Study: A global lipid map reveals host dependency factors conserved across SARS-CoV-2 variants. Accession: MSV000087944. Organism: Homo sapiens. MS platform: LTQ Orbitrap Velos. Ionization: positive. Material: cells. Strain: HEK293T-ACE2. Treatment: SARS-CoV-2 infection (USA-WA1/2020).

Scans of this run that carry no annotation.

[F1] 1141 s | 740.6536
productMz = [184.021,185.014,186.027,599.526,722.696];
I = [1.000,0.263,0.109,0.038,0.193];

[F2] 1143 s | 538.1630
productMz = [149.045,150.045,151.042,167.056,221.085,223.064,281.052,282.052,283.049,299.062,300.063,301.060,344.976,346.975,361.028,415.038,416.039,417.036];
I = [0.669,0.096,0.183,0.254,0.099,0.099,0.375,0.177,0.445,0.771,0.380,1.000,0.102,0.267,0.214,0.102,0.104,0.738];

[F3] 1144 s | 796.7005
productMz = [184.045,338.343,361.402,508.410,606.688,611.601,613.719,737.458,738.576,776.564,778.839,780.455];
I = [1.000,0.048,0.040,0.034,0.035,0.033,0.075,0.358,0.144,0.060,0.068,0.030];

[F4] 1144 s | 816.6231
productMz = [183.943,629.537,630.560,631.537,643.468,675.505,756.716,757.870,758.630,799.610];
I = [0.077,0.107,0.166,1.000,0.050,0.185,0.036,0.055,0.790,0.030];

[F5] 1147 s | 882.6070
productMz = [184.038,228.095,399.206,464.139,479.432,525.222,561.439,578.449,608.357,625.583,640.599,769.630,788.869,806.737,822.416,823.341,824.532,864.474];
I = [0.785,0.267,0.139,0.235,0.166,0.135,0.148,0.150,0.395,0.504,0.107,0.370,0.153,0.164,1.000,0.431,0.119,0.473];

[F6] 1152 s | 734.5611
productMz = [184.019,184.990,185.994];
I = [1.000,0.287,0.117];

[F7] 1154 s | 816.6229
productMz = [184.021,479.315,526.358,527.270,605.759,629.570,630.646,631.565,632.173,675.553,757.517,758.613,798.577];
I = [0.180,0.038,0.033,0.032,0.031,0.172,0.220,1.000,0.046,0.485,0.105,0.872,0.061];

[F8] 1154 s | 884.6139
productMz = [183.959,279.910,476.273,478.308,628.355,630.302,701.652,767.643,770.474,790.598,809.660,849.969];
I = [1.000,0.056,0.040,0.111,0.100,0.110,0.043,0.041,0.056,0.067,0.042,0.077];

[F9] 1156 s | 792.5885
productMz = [184.035,607.585,650.638,651.557];
I = [1.000,0.123,0.070,0.491];

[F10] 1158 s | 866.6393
productMz = [184.085,219.073,310.217,345.158,377.310,499.682,583.336,625.394,638.542,644.564,681.528,682.631,683.426,715.979,726.595,806.268,808.851,809.740];
I = [0.061,0.041,0.062,0.048,0.050,0.101,0.040,0.041,0.049,0.047,0.176,1.000,0.047,0.131,0.147,0.062,0.076,0.443];

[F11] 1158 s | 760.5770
productMz = [184.074,185.078,186.078];
I = [1.000,0.242,0.103];

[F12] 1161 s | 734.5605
productMz = [184.033,185.037,186.016];
I = [1.000,0.253,0.104];

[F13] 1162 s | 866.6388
productMz = [201.175,307.180,339.329,354.426,426.226,582.421,599.605,605.552,627.600,654.952,681.596,772.387,808.530,848.862,849.727];
I = [0.073,0.084,0.037,0.078,0.055,0.032,0.042,0.050,0.177,0.129,1.000,0.075,0.340,0.041,0.065];

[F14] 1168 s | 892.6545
productMz = [193.187,227.256,328.346,444.276,505.983,606.599,627.580,651.488,707.591,728.324,761.723,787.491,788.648,791.540,803.078,834.650,874.772,875.572];
I = [0.062,0.112,0.085,0.091,0.062,0.145,0.095,0.059,1.000,0.068,0.308,0.130,0.099,0.142,0.135,0.305,0.161,0.162];

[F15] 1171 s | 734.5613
productMz = [183.992,185.003,185.996];
I = [1.000,0.267,0.112];

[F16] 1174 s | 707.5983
productMz = [184.074,185.078,186.078];
I = [1.000,0.271,0.110];

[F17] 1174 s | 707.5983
productMz = [184.044,185.025,186.021,689.615];
I = [1.000,0.342,0.148,0.076];

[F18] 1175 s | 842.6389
productMz = [184.055,227.169,255.176,558.302,560.341,643.500,655.453,656.507,657.651,669.735,701.571,736.458,755.674,782.383,783.552,784.616,824.551];
I = [1.000,0.059,0.051,0.085,0.041,0.044,0.057,0.069,0.677,0.041,0.285,0.032,0.047,0.033,0.304,0.101,0.049];

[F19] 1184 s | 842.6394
productMz = [184.109,237.996,283.260,299.098,459.534,542.422,558.322,560.345,584.723,655.767,656.622,657.679,701.650,728.688,744.711,783.621,784.643,810.666];
I = [0.205,0.031,0.038,0.044,0.034,0.050,0.077,0.173,0.042,0.119,0.103,1.000,0.977,0.034,0.043,0.671,0.046,0.043];

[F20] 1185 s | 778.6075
productMz = [184.102,593.571,605.520,637.456,720.600];
I = [0.032,0.093,1.000,0.455,0.169];

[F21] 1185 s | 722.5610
productMz = [184.074,185.077,186.078];
I = [1.000,0.258,0.114];

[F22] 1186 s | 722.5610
productMz = [184.045,185.032,186.004];
I = [1.000,0.307,0.142];

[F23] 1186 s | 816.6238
productMz = [184.000,506.334,550.335,631.560,675.565,758.660];
I = [1.000,0.046,0.186,0.759,0.107,0.061];

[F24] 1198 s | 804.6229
productMz = [184.025,504.461,605.446,619.647,631.591,663.492,746.516,786.675,787.547];
I = [0.106,0.033,0.070,0.637,0.143,0.364,1.000,0.035,0.048];

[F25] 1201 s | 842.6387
productMz = [255.259,656.698,657.557,701.503,774.436,783.442,784.547,824.967];
I = [0.050,0.072,1.000,0.688,0.030,0.137,0.043,0.037];

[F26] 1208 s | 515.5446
productMz = [243.252,259.313,260.317,261.320,271.313,272.316,273.320,289.324,290.327,291.330,496.531,497.534,515.544];
I = [0.033,0.072,0.113,0.043,0.580,1.000,0.396,0.180,0.281,0.103,0.038,0.048,0.084];

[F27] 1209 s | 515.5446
productMz = [242.251,243.254,272.326,273.316,289.291,290.339,485.569,496.514,497.560];
I = [0.039,0.046,1.000,0.335,0.101,0.151,0.125,0.827,0.732];

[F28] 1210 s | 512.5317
productMz = [258.307,270.307,288.318,494.520,512.532];
I = [0.100,1.000,0.195,0.038,0.147];

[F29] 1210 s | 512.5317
productMz = [242.217,270.284,271.340,288.287,289.296,482.491,494.496];
I = [0.041,1.000,0.046,0.088,0.041,0.121,0.738];

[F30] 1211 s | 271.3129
productMz = [79.057,82.102,99.124,107.100,109.105,111.139,121.163,129.974,135.149,136.178,137.024,149.174,163.183,191.224,226.159,235.261,242.271,253.311];
I = [0.072,1.000,0.115,0.145,0.059,0.047,0.241,0.046,0.621,0.045,0.153,0.260,0.106,0.058,0.292,0.102,0.102,0.522];

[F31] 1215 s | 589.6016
productMz = [177.184,260.299,267.336,422.398,459.362,493.344,513.183,531.525,532.360,572.753];
I = [0.031,0.263,0.057,0.134,0.090,0.123,0.052,1.000,0.145,0.131];

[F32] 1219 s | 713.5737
productMz = [570.550,571.551,572.556];
I = [0.102,0.163,1.000];

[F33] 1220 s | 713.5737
productMz = [570.608,571.772,572.582];
I = [0.108,0.172,1.000];

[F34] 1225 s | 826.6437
productMz = [464.455,494.556,495.585,543.396,544.383,560.423,570.507,627.588,641.651,659.415,723.321,766.233,767.750,768.697,769.677,786.788,808.640,809.564];
I = [0.158,0.137,0.144,0.135,0.112,0.115,0.103,0.140,0.956,0.115,0.145,0.146,0.310,1.000,0.115,0.186,0.125,0.309];

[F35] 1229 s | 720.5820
productMz = [184.074,185.078,186.078];
I = [1.000,0.278,0.112];

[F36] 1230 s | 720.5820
productMz = [184.037,185.057,186.042];
I = [1.000,0.331,0.139];

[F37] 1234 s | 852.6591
productMz = [222.024,224.151,464.436,586.186,609.829,614.340,629.534,659.488,667.814,712.374,756.350,763.746,789.687,792.560,793.409,794.731,834.714,835.595];
I = [0.073,0.049,0.135,0.060,0.083,0.238,0.131,0.058,0.111,0.118,0.077,0.089,0.078,0.205,0.196,0.149,1.000,0.211];

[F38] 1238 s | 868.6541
productMz = [227.097,243.182,269.170,340.014,345.087,384.355,478.315,524.567,627.729,682.538,683.699,692.558,727.687,764.608,765.517,810.492,836.972,851.637];
I = [0.030,0.032,0.083,0.036,0.030,0.036,0.038,0.043,0.054,0.045,1.000,0.042,0.111,0.073,0.067,0.282,0.041,0.057];

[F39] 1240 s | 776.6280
productMz = [386.228,387.283,388.238,389.334,390.327,391.324,392.329,591.528,635.498,717.655,733.349,758.623];
I = [0.047,0.054,0.121,0.076,0.100,0.086,0.040,0.699,1.000,0.041,0.130,0.036];

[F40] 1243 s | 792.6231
productMz = [184.041,606.937,607.681,651.603,734.561];
I = [0.274,0.138,0.295,0.615,1.000];

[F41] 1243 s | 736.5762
productMz = [184.074,185.077,186.078];
I = [1.000,0.263,0.113];

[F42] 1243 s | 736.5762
productMz = [183.987,184.996,185.978];
I = [1.000,0.293,0.105];

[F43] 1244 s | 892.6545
productMz = [329.872,453.421,490.222,571.671,611.675,619.586,625.603,638.465,654.375,707.601,709.506,756.466,760.611,761.592,835.083,854.670,874.783,875.531];
I = [0.085,0.072,0.071,0.146,0.164,0.109,0.132,0.174,0.068,0.493,0.137,0.312,0.380,1.000,0.152,0.124,0.504,0.177];

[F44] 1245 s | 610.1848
productMz = [91.058,149.045,167.056,221.085,239.096,267.000,281.052,285.010,299.062,344.977,355.071,400.985,415.038,418.996];
I = [0.040,0.147,0.052,0.225,0.180,0.035,0.103,0.232,0.221,0.045,1.000,0.102,0.110,0.080];

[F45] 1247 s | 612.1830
productMz = [149.045,221.085,223.082,239.096,241.093,281.052,285.011,286.011,287.008,299.062,300.063,301.060,355.071,356.071,357.069,402.984,417.036,420.994];
I = [0.236,0.260,0.111,0.227,0.097,0.107,0.253,0.099,0.161,0.214,0.093,0.152,0.683,0.435,1.000,0.136,0.138,0.097];

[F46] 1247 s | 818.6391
productMz = [184.020,578.350,633.750,677.539,759.912,760.610];
I = [0.293,0.048,0.065,1.000,0.048,0.382];

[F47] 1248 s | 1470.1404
productMz = [734.565,735.577,736.560,748.580,749.579,750.615,918.657,919.681,1411.101];
I = [0.640,1.000,0.625,0.102,0.148,0.084,0.085,0.038,0.058];

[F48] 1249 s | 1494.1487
productMz = [734.536,748.633,759.939,760.615,774.573,917.647,943.639,1434.966];
I = [1.000,0.133,0.078,0.950,0.162,0.056,0.061,0.067];

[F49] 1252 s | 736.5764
productMz = [184.074,185.078,186.078];
I = [1.000,0.268,0.117];

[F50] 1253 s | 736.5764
productMz = [183.981,184.982,186.002];
I = [1.000,0.316,0.125];

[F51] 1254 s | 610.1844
productMz = [91.057,149.045,167.056,221.085,239.096,267.000,281.052,285.010,299.062,344.977,355.071,400.986,415.037,418.996];
I = [0.042,0.146,0.048,0.220,0.191,0.033,0.100,0.222,0.217,0.044,1.000,0.108,0.115,0.080];

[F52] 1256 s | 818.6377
productMz = [184.065,677.610,759.979,760.625];
I = [0.133,0.117,0.068,1.000];

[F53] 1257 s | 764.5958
productMz = [184.074,185.078,186.078,187.082];
I = [1.000,0.455,0.494,0.111];

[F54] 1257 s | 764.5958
productMz = [183.943,184.961,185.989,186.967];
I = [1.000,0.438,0.419,0.120];

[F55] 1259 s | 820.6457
productMz = [184.027,185.025,186.047,507.346,508.524,633.602,634.673,635.639,636.490,637.709,679.127,679.779,761.519,762.628,782.541,783.712,802.643,803.623];
I = [1.000,0.065,0.038,0.034,0.038,0.064,0.101,0.256,0.035,0.108,0.062,0.182,0.542,0.565,0.104,0.054,0.066,0.039];

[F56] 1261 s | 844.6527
productMz = [184.033,275.063,283.261,330.064,336.358,505.390,506.297,524.295,562.370,588.332,658.607,659.644,661.544,673.659,703.644,784.525,785.545,786.649];
I = [0.681,0.050,0.043,0.079,0.042,0.043,0.084,0.041,0.082,0.071,0.116,1.000,0.060,0.066,0.552,0.065,0.043,0.175];

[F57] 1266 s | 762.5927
productMz = [184.040,185.020,186.013,378.286,385.283,744.585];
I = [1.000,0.247,0.095,0.155,0.071,0.038];

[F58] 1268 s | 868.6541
productMz = [361.109,374.038,463.781,467.393,504.473,586.330,589.333,611.661,661.605,683.724,690.965,701.285,727.605,765.434,781.749,808.644,809.661,810.683];
I = [0.099,0.143,0.082,0.077,0.691,0.446,0.065,0.100,0.094,1.000,0.263,0.162,0.073,0.268,0.150,0.796,0.376,0.690];

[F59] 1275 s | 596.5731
productMz = [131.127,197.139,292.244,316.159,349.415,376.343,377.333,402.420,411.143,430.393,449.364,456.659,520.627,531.136,538.504,547.538,578.528,579.491];
I = [0.105,0.062,0.052,0.058,0.112,1.000,0.154,0.128,0.107,0.139,0.087,0.049,0.189,0.070,0.237,0.045,0.375,0.250];

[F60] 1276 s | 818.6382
productMz = [633.602,677.649,759.549,760.610];
I = [1.000,0.203,0.089,0.208];

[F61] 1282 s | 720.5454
productMz = [184.074,185.077,186.078,579.526];
I = [1.000,0.177,0.082,0.221];

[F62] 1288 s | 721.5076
productMz = [184.074,185.058,280.291,281.305,282.299,364.315,483.401,580.538,581.590,594.547,607.432,662.625,663.529,664.600,679.493,690.550,704.480,705.487];
I = [0.839,0.195,0.944,0.808,0.270,0.265,0.187,0.274,0.776,0.218,0.199,0.354,0.469,0.559,0.284,0.286,0.433,1.000];

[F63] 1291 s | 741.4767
productMz = [199.973,204.260,361.233,362.232,363.356,364.339,378.335,379.265,380.414,381.393,570.562,599.626,600.633,697.512,698.579,721.565,723.614];
I = [0.037,0.040,0.125,0.259,0.293,0.073,0.400,0.847,0.823,0.358,0.031,0.126,1.000,0.136,0.130,0.034,0.376];

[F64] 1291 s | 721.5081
productMz = [184.038,185.056,280.267,578.405,579.604,580.566,703.591];
I = [1.000,0.277,0.237,0.052,0.122,0.410,0.048];

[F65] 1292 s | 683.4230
productMz = [453.196,479.211,557.243,579.596,605.314];
I = [0.048,0.050,0.261,1.000,0.339];

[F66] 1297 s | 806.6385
productMz = [184.037,343.274,619.692,621.699,633.935,637.638,638.490,644.706,664.575,665.480,666.180,683.523,719.383,747.598,748.575,763.524,764.485,788.576];
I = [0.242,0.096,0.070,0.163,0.040,0.073,0.041,0.075,0.049,0.896,0.072,0.059,0.044,0.145,1.000,0.800,0.071,0.059];

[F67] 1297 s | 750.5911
productMz = [183.965,184.984,185.996,392.215];
I = [1.000,0.276,0.108,0.090];

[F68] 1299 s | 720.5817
productMz = [183.984,185.003,186.016,479.340,480.349];
I = [1.000,0.277,0.113,0.051,0.051];

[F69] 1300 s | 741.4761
productMz = [558.587,599.581,600.658,681.526,682.608,683.694];
I = [0.032,0.070,0.401,0.731,1.000,0.042];

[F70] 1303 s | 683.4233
productMz = [453.221,479.248,557.279,579.618,605.393];
I = [0.041,0.037,0.243,1.000,0.260];

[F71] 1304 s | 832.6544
productMz = [184.045,647.653,649.506,691.509,772.655,773.576,774.542,814.861];
I = [0.082,0.121,0.031,0.036,0.058,0.250,1.000,0.035];

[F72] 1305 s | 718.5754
productMz = [184.011,478.376,577.541];
I = [1.000,0.104,0.115];

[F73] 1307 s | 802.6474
productMz = [183.985,185.002,186.063,418.274,744.545];
I = [1.000,0.274,0.116,0.059,0.047];

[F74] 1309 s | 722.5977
productMz = [184.074,185.077,186.078];
I = [1.000,0.261,0.113];
